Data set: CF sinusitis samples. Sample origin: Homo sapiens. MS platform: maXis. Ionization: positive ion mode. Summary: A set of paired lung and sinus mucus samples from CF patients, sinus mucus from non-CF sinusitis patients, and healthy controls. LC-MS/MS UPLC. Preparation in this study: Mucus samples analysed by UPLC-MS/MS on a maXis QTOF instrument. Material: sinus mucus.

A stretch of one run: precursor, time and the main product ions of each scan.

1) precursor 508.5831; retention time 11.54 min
131.000;16%
197.973;12%
200.952;12%
226.952;12%
323.163;12%
373.163;12%
382.306;13%
404.877;11%
506.363;13%
508.585;100%

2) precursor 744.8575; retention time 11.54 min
158.963;41%
200.955;100%
226.955;77%
265.964;51%
270.976;52%
336.932;74%
362.928;42%
401.941;42%
404.917;54%
472.899;47%

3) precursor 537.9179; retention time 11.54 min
129.989;34%
152.087;20%
158.965;55%
200.954;100%
226.955;29%
254.280;29%
265.962;50%
280.905;21%
329.205;18%
492.546;19%

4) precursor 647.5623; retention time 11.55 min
132.987;41%
135.003;44%
158.964;86%
226.952;90%
239.028;36%
377.059;37%
459.023;38%
582.837;38%
609.096;37%
647.563;100%

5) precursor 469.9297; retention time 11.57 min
116.054;17%
129.988;100%
157.082;15%
158.961;29%
195.110;14%
197.973;14%
200.958;20%
239.083;18%
283.121;14%
468.400;16%

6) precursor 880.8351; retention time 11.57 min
218.114;51%
226.952;100%
474.966;44%
537.908;43%
566.906;44%
608.884;67%
673.886;36%
678.810;35%
741.883;77%
829.723;39%

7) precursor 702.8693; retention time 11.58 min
158.965;15%
226.953;100%
265.965;7%
294.941;14%
339.288;5%
362.930;29%
363.928;5%
430.920;10%
498.914;4%
636.912;4%

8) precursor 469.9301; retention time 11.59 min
90.975;41%
116.056;35%
129.989;100%
150.132;44%
166.054;37%
197.972;39%
200.957;63%
226.965;94%
255.127;38%
265.962;74%

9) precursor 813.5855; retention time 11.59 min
135.005;6%
135.107;8%
150.129;100%
151.132;11%
200.949;6%
226.951;21%
270.982;8%
336.927;12%
404.916;17%
472.905;15%

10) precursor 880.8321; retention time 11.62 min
90.981;32%
158.959;38%
226.954;100%
265.962;33%
469.928;53%
474.944;41%
498.900;51%
540.900;38%
605.904;42%
608.882;54%

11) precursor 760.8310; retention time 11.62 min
158.966;54%
184.070;45%
200.956;94%
216.925;46%
226.954;100%
270.984;34%
352.900;41%
362.936;45%
430.917;41%
739.663;41%

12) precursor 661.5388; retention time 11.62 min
158.963;53%
174.941;28%
226.954;28%
265.962;27%
303.161;28%
320.196;27%
362.931;28%
401.939;30%
498.898;29%
661.546;100%

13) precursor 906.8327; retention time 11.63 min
158.965;39%
226.954;87%
362.930;57%
363.942;31%
401.955;21%
430.915;100%
432.925;16%
458.963;17%
498.909;43%
566.894;34%

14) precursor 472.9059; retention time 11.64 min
129.990;51%
131.013;56%
135.006;97%
148.124;49%
158.965;98%
162.949;63%
200.956;100%
207.107;59%
226.957;53%
286.052;56%

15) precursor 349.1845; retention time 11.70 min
91.057;30%
121.096;36%
128.955;35%
142.939;33%
144.959;43%
149.000;33%
223.105;33%
252.221;26%
347.251;27%
349.184;100%

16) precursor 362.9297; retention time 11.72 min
90.977;35%
158.964;100%
226.952;57%
230.058;80%
230.079;45%
240.063;35%
331.328;38%
333.152;31%
345.211;31%
361.245;30%

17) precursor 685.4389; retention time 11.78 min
158.967;19%
208.967;18%
225.012;19%
226.953;68%
257.080;19%
366.898;19%
371.185;18%
399.874;22%
683.438;22%
685.444;100%

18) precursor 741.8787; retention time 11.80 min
226.955;52%
265.956;45%
328.898;29%
336.929;76%
401.941;48%
404.914;34%
430.921;54%
469.932;100%
472.909;89%
473.379;34%

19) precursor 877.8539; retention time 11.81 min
158.971;34%
226.953;100%
265.961;40%
336.926;37%
362.932;48%
401.941;74%
469.936;52%
472.902;35%
540.888;35%
639.867;36%

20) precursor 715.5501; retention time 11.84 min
226.950;24%
227.955;11%
265.964;12%
268.963;11%
362.929;15%
378.917;14%
420.888;11%
430.914;15%
647.565;100%
648.564;49%

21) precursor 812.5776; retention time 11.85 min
150.129;100%
151.134;13%
226.950;32%
265.970;14%
270.979;10%
336.935;14%
348.944;9%
404.918;10%
430.908;9%
472.908;13%

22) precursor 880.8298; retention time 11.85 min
158.968;47%
226.952;66%
430.919;58%
469.932;54%
472.900;65%
540.900;55%
605.904;62%
608.883;77%
608.917;100%
676.869;47%

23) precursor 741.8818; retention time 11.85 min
129.987;30%
158.965;50%
200.951;30%
226.953;100%
242.948;33%
265.963;37%
336.931;76%
362.932;62%
404.916;31%
472.901;33%

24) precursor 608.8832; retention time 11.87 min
129.987;20%
135.005;64%
158.967;36%
200.952;100%
208.952;22%
226.956;37%
265.963;42%
336.927;33%
338.950;21%
350.295;27%

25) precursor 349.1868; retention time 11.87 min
142.953;32%
147.003;10%
213.011;38%
240.063;46%
290.139;46%
301.171;12%
335.088;43%
347.259;68%
349.189;100%

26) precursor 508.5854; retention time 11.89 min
103.982;3%
107.967;4%
129.988;3%
162.940;4%
207.167;4%
242.285;3%
256.298;4%
285.298;3%
505.338;5%
508.585;100%

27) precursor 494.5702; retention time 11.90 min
90.975;15%
160.017;14%
174.962;21%
209.076;15%
226.954;14%
239.092;17%
254.279;14%
375.168;22%
492.438;15%
494.572;100%

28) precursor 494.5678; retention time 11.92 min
116.052;17%
139.030;20%
158.963;29%
226.942;20%
254.286;19%
268.301;26%
289.174;15%
296.349;21%
309.178;18%
494.572;100%

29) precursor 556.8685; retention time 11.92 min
158.968;100%
162.945;34%
198.999;35%
216.923;93%
226.950;75%
231.058;37%
255.130;36%
309.919;36%
332.887;34%
339.969;36%

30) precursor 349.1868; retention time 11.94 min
65.088;2%
86.000;12%
153.036;13%
226.043;13%
267.067;10%
332.238;8%
347.183;21%
347.251;10%
349.186;100%

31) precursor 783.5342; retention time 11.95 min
158.964;45%
226.952;33%
243.939;30%
511.912;38%
647.562;100%
648.562;54%
649.582;55%
702.898;33%
721.824;30%
760.830;31%

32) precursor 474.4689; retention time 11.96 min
135.005;40%
135.015;70%
192.926;28%
200.953;100%
201.952;24%
203.011;27%
205.126;26%
262.902;27%
273.187;28%
474.472;53%

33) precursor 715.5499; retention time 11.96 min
200.952;13%
226.951;40%
242.927;16%
314.870;12%
376.909;14%
447.902;12%
474.475;12%
647.564;100%
648.565;45%
649.565;17%

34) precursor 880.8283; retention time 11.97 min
226.954;100%
336.931;54%
404.917;40%
404.957;49%
430.919;65%
472.906;43%
540.890;84%
610.934;52%
647.583;50%
747.260;49%

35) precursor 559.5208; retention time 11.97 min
122.097;12%
200.951;12%
216.926;13%
218.917;11%
226.952;32%
289.231;16%
339.140;13%
493.012;12%
556.368;12%
559.522;100%

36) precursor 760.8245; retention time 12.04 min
158.967;41%
216.922;28%
226.955;100%
243.948;22%
281.937;22%
294.943;32%
336.930;55%
352.896;28%
362.926;42%
472.905;28%

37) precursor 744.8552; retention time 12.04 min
158.964;37%
200.954;100%
226.952;94%
270.981;47%
336.927;79%
362.932;35%
401.948;40%
404.920;47%
605.564;30%
742.549;32%

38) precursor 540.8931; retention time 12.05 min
129.989;43%
132.991;54%
150.127;27%
158.965;54%
198.951;27%
200.951;100%
226.952;83%
265.967;48%
348.907;29%
539.218;27%

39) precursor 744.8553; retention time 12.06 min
158.965;38%
187.968;27%
200.953;62%
226.954;100%
265.962;59%
336.928;85%
404.921;60%
472.906;34%
675.579;34%
676.593;29%

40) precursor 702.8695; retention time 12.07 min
133.088;5%
158.967;9%
226.953;100%
227.001;5%
227.957;7%
294.943;16%
362.928;28%
363.926;7%
430.921;14%
431.912;7%

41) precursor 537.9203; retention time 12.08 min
129.987;58%
130.995;20%
158.966;37%
200.954;100%
226.953;20%
254.286;54%
282.285;34%
286.325;22%
331.190;20%
375.928;22%

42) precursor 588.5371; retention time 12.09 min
158.964;23%
162.943;13%
163.075;13%
226.950;15%
315.011;15%
319.143;14%
379.215;14%
402.833;17%
422.177;15%
588.540;100%

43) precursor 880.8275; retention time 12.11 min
226.954;100%
294.944;77%
401.944;59%
498.900;57%
537.919;53%
540.884;84%
608.887;97%
609.879;63%
676.893;54%
744.854;56%

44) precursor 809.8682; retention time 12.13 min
150.130;100%
158.963;17%
200.952;32%
226.953;43%
265.959;20%
294.936;12%
362.926;15%
401.929;14%
404.924;16%
430.921;16%

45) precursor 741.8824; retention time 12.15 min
200.953;62%
226.956;53%
265.963;100%
336.932;60%
362.939;55%
381.307;55%
401.949;69%
404.922;65%
472.900;41%
675.606;47%

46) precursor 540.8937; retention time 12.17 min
129.988;49%
132.998;25%
135.006;60%
136.010;20%
200.953;100%
243.942;20%
265.955;20%
266.986;20%
520.573;20%
538.589;20%

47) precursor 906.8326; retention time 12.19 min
226.953;87%
294.939;27%
362.928;59%
430.918;100%
432.926;15%
498.902;52%
499.912;27%
500.904;16%
566.890;40%
702.870;16%

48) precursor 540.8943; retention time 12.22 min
129.988;42%
135.004;31%
135.028;20%
158.966;52%
174.968;20%
200.954;100%
201.958;28%
226.954;32%
270.978;20%
298.931;20%

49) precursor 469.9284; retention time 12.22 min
129.989;71%
132.968;45%
158.965;100%
197.979;57%
200.952;67%
226.953;40%
263.123;50%
398.868;40%
401.205;41%
402.846;42%

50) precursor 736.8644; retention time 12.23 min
226.954;100%
311.004;23%
336.934;36%
362.929;35%
373.232;21%
430.917;32%
443.076;24%
463.875;26%
568.939;20%
666.572;21%

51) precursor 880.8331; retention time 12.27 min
226.952;100%
362.929;47%
379.921;24%
404.919;46%
469.925;40%
472.900;25%
498.916;28%
673.955;25%
721.915;25%
878.690;38%

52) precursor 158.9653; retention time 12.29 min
100.074;14%
116.060;27%
119.057;15%
120.078;21%
131.061;26%
142.069;31%
145.079;23%
146.085;100%

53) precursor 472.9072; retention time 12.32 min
116.054;45%
123.038;51%
132.984;44%
135.003;100%
197.976;47%
200.953;79%
203.071;51%
262.914;46%
401.348;43%
471.324;75%

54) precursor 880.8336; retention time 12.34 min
226.953;100%
362.930;44%
430.913;69%
498.907;52%
541.920;46%
544.963;41%
566.898;62%
608.873;78%
676.867;43%
744.862;60%

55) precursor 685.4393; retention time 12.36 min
132.984;15%
150.127;15%
158.967;27%
216.927;14%
226.953;35%
265.968;14%
336.921;24%
619.541;29%
649.860;15%
685.441;100%

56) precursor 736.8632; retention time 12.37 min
158.967;27%
226.953;100%
227.953;29%
265.969;18%
362.932;19%
430.916;46%
465.219;18%
498.906;24%
634.878;19%
683.849;19%

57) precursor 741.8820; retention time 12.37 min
99.083;25%
158.964;35%
200.952;77%
226.954;88%
265.962;37%
336.929;100%
362.929;27%
404.919;40%
430.918;31%
675.599;35%

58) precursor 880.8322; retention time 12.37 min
158.964;32%
226.956;100%
265.959;60%
266.965;34%
336.930;96%
401.941;37%
404.912;45%
430.919;62%
472.907;68%
540.899;35%

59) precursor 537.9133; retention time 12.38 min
129.991;90%
158.965;36%
162.942;23%
197.078;21%
197.977;44%
200.954;100%
226.953;42%
254.282;21%
354.974;20%
402.845;27%

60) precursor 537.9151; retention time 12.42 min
129.988;66%
158.967;28%
197.974;40%
200.954;100%
225.110;24%
226.950;44%
254.290;32%
265.963;36%
297.137;25%
332.876;21%

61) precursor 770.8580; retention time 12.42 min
150.132;6%
158.968;9%
164.007;6%
226.953;100%
294.941;26%
329.248;6%
362.929;58%
364.935;6%
430.917;43%
498.908;10%

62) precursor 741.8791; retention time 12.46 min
200.952;47%
226.954;100%
265.964;34%
294.942;34%
301.223;24%
336.931;57%
343.217;23%
362.934;36%
401.932;40%
404.912;29%

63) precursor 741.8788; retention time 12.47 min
91.986;16%
158.967;43%
200.955;55%
226.954;100%
265.965;39%
266.969;21%
336.930;32%
362.932;20%
430.909;19%
498.916;16%

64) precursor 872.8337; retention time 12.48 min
226.950;100%
294.943;48%
336.941;36%
430.914;42%
447.928;34%
566.894;46%
605.907;43%
703.415;38%
716.316;43%
760.846;34%

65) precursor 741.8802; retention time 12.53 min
158.968;51%
200.951;45%
226.952;100%
265.963;68%
294.946;28%
336.928;74%
362.926;52%
401.940;30%
469.937;40%
472.913;45%

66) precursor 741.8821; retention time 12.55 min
129.989;28%
226.956;75%
265.964;90%
333.955;33%
336.928;100%
336.985;28%
381.304;31%
404.914;36%
404.941;38%
676.589;37%

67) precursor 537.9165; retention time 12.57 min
129.987;72%
150.128;17%
158.958;17%
197.977;29%
200.950;100%
226.954;47%
256.272;18%
265.962;30%
282.284;26%
535.356;17%

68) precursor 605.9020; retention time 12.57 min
158.964;18%
160.035;12%
173.114;16%
200.954;100%
226.954;32%
237.118;12%
265.962;38%
336.923;20%
574.874;14%
604.396;20%

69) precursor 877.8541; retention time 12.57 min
217.109;43%
226.951;65%
242.933;51%
333.975;40%
362.937;100%
401.946;93%
430.923;50%
469.924;51%
472.913;55%
608.876;55%

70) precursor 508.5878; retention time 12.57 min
158.971;17%
205.058;18%
226.957;17%
230.922;18%
268.891;19%
272.921;18%
351.190;18%
466.490;18%
474.801;21%
508.586;100%

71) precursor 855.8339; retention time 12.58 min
158.967;54%
226.954;58%
308.965;22%
362.925;100%
430.921;34%
431.928;25%
446.922;30%
447.910;62%
498.904;22%
705.301;22%

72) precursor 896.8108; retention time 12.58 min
201.054;45%
226.953;100%
228.961;42%
362.931;57%
401.947;44%
405.939;45%
420.890;45%
422.894;55%
566.889;55%
591.499;43%

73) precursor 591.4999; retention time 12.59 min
137.054;38%
226.954;36%
230.928;36%
253.144;50%
366.915;46%
389.186;37%
411.192;37%
474.883;41%
556.828;42%
591.502;100%

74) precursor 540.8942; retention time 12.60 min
135.003;58%
155.185;13%
158.965;17%
200.954;100%
226.954;33%
265.965;18%
268.102;16%
435.285;14%
492.557;14%
538.595;26%

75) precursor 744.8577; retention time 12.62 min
226.949;79%
336.926;100%
362.913;40%
401.945;42%
404.921;70%
406.964;41%
469.932;42%
472.908;63%
537.919;49%
540.899;61%

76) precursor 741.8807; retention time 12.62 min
226.953;100%
250.145;17%
265.967;34%
277.178;17%
294.951;36%
333.948;28%
336.930;75%
362.931;35%
381.307;26%
401.937;22%

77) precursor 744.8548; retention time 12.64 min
226.951;100%
336.935;64%
404.919;75%
406.947;39%
430.924;35%
472.906;79%
474.957;47%
537.922;33%
540.890;45%
608.892;46%

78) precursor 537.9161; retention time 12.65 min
129.990;58%
158.966;33%
181.094;31%
197.975;88%
200.956;100%
226.954;58%
255.980;32%
265.968;72%
492.559;61%
535.344;40%

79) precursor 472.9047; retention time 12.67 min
132.992;54%
135.005;39%
158.966;38%
178.920;34%
200.955;86%
226.958;78%
321.208;36%
372.878;34%
385.289;43%
471.343;100%

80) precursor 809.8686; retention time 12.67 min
150.129;100%
200.952;26%
226.953;63%
265.962;77%
270.977;18%
336.928;35%
404.916;30%
430.914;26%
469.923;19%
651.897;19%

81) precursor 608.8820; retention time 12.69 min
135.001;17%
158.963;38%
197.973;19%
200.953;100%
226.953;49%
265.969;17%
270.980;40%
378.917;17%
403.045;18%
508.245;17%

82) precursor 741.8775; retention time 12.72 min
158.963;33%
200.954;40%
226.953;100%
265.963;93%
333.950;26%
336.933;89%
401.942;34%
404.921;23%
472.910;23%
739.679;22%

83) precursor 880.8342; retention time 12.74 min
158.973;48%
184.077;32%
217.108;30%
226.952;100%
401.937;59%
404.919;36%
430.914;51%
469.931;64%
472.912;30%
540.902;33%

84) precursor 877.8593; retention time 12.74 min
129.990;54%
158.967;56%
226.951;52%
336.929;67%
362.929;50%
401.941;53%
404.922;54%
469.922;100%
472.903;97%
537.920;62%

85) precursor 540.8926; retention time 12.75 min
119.007;28%
129.989;42%
135.004;50%
158.967;73%
200.955;100%
226.955;79%
265.976;29%
270.974;30%
289.110;36%
538.601;36%

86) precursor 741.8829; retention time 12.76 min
200.955;37%
226.953;100%
265.965;97%
334.965;29%
336.929;71%
366.903;57%
401.940;32%
404.926;37%
472.903;26%
738.767;34%

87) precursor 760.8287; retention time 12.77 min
158.968;58%
216.927;43%
218.925;48%
226.953;100%
294.941;37%
336.929;43%
352.897;52%
362.920;46%
420.896;42%
498.898;38%

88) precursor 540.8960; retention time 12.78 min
135.005;48%
136.043;15%
197.979;15%
200.954;100%
265.958;17%
265.978;24%
269.218;12%
336.923;13%
420.849;12%
538.595;33%

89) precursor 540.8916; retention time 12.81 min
129.988;15%
130.995;15%
135.002;38%
158.964;34%
200.953;100%
254.291;15%
265.969;15%
270.977;22%
282.316;14%
538.598;23%

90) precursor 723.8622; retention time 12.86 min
226.952;100%
320.898;21%
364.942;16%
430.910;27%
431.924;17%
498.925;21%
634.896;19%
685.437;28%
686.447;34%
721.572;20%

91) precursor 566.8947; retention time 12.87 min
158.965;39%
226.954;100%
227.960;13%
228.957;5%
284.308;4%
294.942;5%
298.938;7%
363.082;4%
432.926;4%
434.897;4%

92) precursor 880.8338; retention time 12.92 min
200.954;50%
226.958;43%
243.945;38%
472.911;46%
537.914;35%
540.887;38%
605.911;100%
608.882;35%
673.909;45%
676.865;42%

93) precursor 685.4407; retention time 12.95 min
129.988;51%
164.142;44%
200.952;57%
226.955;81%
336.932;63%
400.882;44%
408.887;43%
430.911;65%
683.429;52%
685.443;100%

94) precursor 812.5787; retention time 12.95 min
150.128;100%
151.132;32%
200.951;39%
226.954;70%
265.965;28%
268.940;25%
270.981;23%
336.927;34%
401.939;26%
474.953;25%

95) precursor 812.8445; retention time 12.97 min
150.129;100%
151.136;23%
226.953;20%
265.961;21%
404.920;24%
430.913;17%
472.910;47%
540.907;20%
608.880;21%
611.968;18%

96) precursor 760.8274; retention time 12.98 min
68.961;27%
158.970;35%
216.924;34%
226.951;100%
352.902;37%
362.935;35%
420.889;34%
430.926;33%
472.907;34%
623.515;33%

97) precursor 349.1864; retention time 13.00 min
174.053;19%
186.055;4%
213.005;16%
217.091;8%
218.036;11%
293.137;12%
322.129;16%
329.205;17%
336.163;17%
349.182;100%

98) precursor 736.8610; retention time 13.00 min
226.955;100%
326.901;21%
362.932;31%
430.918;33%
498.905;29%
502.880;18%
523.601;17%
542.944;18%
634.907;30%
702.878;21%

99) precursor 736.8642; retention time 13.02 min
194.072;37%
226.956;69%
362.929;48%
381.290;47%
430.917;100%
431.913;61%
467.147;49%
530.867;39%
566.896;41%
702.866;38%

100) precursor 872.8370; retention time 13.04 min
158.964;54%
216.918;29%
226.952;100%
259.918;29%
362.931;38%
381.295;29%
430.921;31%
566.898;29%
603.108;27%
673.919;28%

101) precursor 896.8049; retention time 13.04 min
90.977;18%
226.953;100%
265.962;19%
352.892;32%
362.927;32%
420.891;38%
422.893;25%
430.917;24%
488.879;64%
556.863;32%

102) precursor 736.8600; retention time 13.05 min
226.953;100%
271.302;20%
326.905;19%
362.931;33%
363.939;19%
430.917;45%
498.913;19%
523.970;21%
540.906;18%
566.889;30%

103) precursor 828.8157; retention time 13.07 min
129.988;22%
200.958;70%
226.953;100%
305.964;23%
352.903;33%
354.900;25%
404.918;30%
420.888;48%
430.915;48%
570.859;25%

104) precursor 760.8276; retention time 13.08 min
158.962;34%
184.072;18%
216.918;29%
226.954;100%
284.911;25%
336.930;17%
352.905;22%
354.902;22%
420.889;21%
422.875;23%

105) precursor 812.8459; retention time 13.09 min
150.128;71%
158.963;33%
226.951;100%
430.922;33%
469.934;34%
472.908;60%
498.903;28%
537.919;25%
540.895;52%
608.886;47%

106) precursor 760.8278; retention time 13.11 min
158.967;51%
200.957;43%
216.924;28%
226.954;100%
352.900;27%
362.929;31%
404.927;28%
420.908;29%
422.879;34%
623.512;31%

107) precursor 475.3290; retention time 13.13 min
90.975;3%
135.003;7%
140.961;4%
158.967;6%
173.085;4%
174.957;4%
175.935;3%
200.954;13%
442.063;3%
475.329;100%

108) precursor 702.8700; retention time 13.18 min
158.965;13%
184.074;7%
226.953;100%
227.955;7%
294.943;8%
362.931;24%
430.920;9%
498.908;2%

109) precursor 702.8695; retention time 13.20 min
158.965;14%
184.075;9%
226.953;100%
227.958;3%
228.956;3%
294.943;19%
352.900;4%
362.930;36%
430.914;22%
431.904;3%

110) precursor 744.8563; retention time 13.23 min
158.966;68%
200.958;52%
226.952;100%
356.910;46%
360.889;40%
397.160;42%
404.915;34%
428.874;34%
514.862;37%
605.559;47%

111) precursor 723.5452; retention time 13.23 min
226.952;100%
262.933;24%
288.924;45%
336.934;31%
382.918;57%
540.472;88%
541.475;28%
664.478;68%
665.474;46%
723.540;45%

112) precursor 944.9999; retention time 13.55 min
221.151;82%
656.355;54%
682.694;100%
734.212;62%
797.762;79%
800.688;72%
805.098;99%
816.602;59%
826.762;79%
945.008;75%

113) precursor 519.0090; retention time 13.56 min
324.907;63%
391.281;61%
423.290;59%
426.424;58%
441.151;68%
442.493;64%
448.324;66%
451.481;60%
462.779;74%
498.489;100%

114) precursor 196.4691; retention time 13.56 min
120.954;51%
125.967;20%
134.943;47%
140.959;20%
156.910;26%
156.963;57%
162.940;22%
170.963;21%
174.974;100%
182.102;30%

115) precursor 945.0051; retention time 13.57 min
185.059;87%
199.179;55%
683.168;55%
706.962;100%
721.172;61%
732.218;71%
761.071;58%
764.111;58%
777.682;80%
820.189;67%

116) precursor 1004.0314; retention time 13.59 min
623.801;21%
757.589;51%
823.623;26%
828.462;24%
846.779;20%
853.679;69%
873.664;13%
932.652;21%
943.988;71%
945.004;100%

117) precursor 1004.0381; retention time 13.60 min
791.680;13%
803.929;16%
844.151;25%
856.548;16%
870.760;15%
878.305;15%
896.631;10%
918.599;19%
944.005;100%
944.990;26%

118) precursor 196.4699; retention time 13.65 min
105.071;25%
134.942;62%
138.956;91%
156.965;87%
161.955;25%
168.082;26%
173.971;34%
174.974;100%
175.974;33%
192.931;31%
